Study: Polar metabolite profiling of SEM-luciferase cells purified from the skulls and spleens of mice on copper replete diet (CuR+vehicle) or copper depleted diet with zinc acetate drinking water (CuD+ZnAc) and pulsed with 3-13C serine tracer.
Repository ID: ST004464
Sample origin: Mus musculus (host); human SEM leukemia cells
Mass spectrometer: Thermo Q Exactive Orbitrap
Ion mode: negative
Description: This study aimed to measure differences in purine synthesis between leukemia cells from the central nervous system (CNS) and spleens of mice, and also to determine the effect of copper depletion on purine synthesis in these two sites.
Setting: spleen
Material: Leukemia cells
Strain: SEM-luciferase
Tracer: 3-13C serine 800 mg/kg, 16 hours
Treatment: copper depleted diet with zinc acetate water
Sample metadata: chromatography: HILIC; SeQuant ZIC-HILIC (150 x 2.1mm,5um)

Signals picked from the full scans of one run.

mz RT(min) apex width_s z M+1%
166.985 2.51 2.0e6 48 - -
847.008 2.51 1.1e6 10 1 34
71.890 2.51 6.7e5 20 - -
423.028 2.51 6.6e5 12 - -
415.009 2.51 6.0e5 20 - -
179.977 2.51 5.9e5 28 - -
262.975 2.51 5.3e5 23 - -
122.995 2.51 4.4e5 31 - -
194.005 2.51 3.8e5 17 - -
71.889 2.51 3.5e5 32 - -
110.025 2.51 3.4e5 13 - -
450.974 2.51 2.2e5 10 - -
413.944 2.53 8.3e5 15 - -
186.114 2.53 5.7e5 21 - -
150.998 2.53 4.9e5 29 - -
163.986 2.53 4.7e5 28 - -
85.030 2.53 4.2e5 23 - -
170.992 2.53 3.6e5 18 - -
310.175 2.53 3.5e5 8 - -
795.565 2.53 3.2e5 25 - -
299.150 2.53 3.2e5 9 - -
138.990 2.53 3.1e5 9 - -
363.013 2.53 3.0e5 13 - -
774.548 2.53 2.5e5 14 - -
397.949 2.55 1.8e6 20 - -
284.957 2.55 5.3e5 26 - -
139.976 2.55 5.0e5 59 - -
113.025 2.55 3.8e5 10 - -
507.983 2.55 2.6e5 10 - -
164.982 2.55 2.5e5 8 - -
193.993 2.55 2.4e5 8 - -
213.187 2.57 2.8e5 6 - -
179.992 2.59 1.5e6 48 - -
179.001 2.60 1.5e6 41 - -
91.022 2.60 1.1e6 13 - -
151.998 2.60 8.1e5 28 - -
178.982 2.60 7.6e5 33 - -
200.003 2.60 6.8e5 17 - -
310.004 2.60 3.7e5 12 - -
221.003 2.60 3.2e5 13 - -
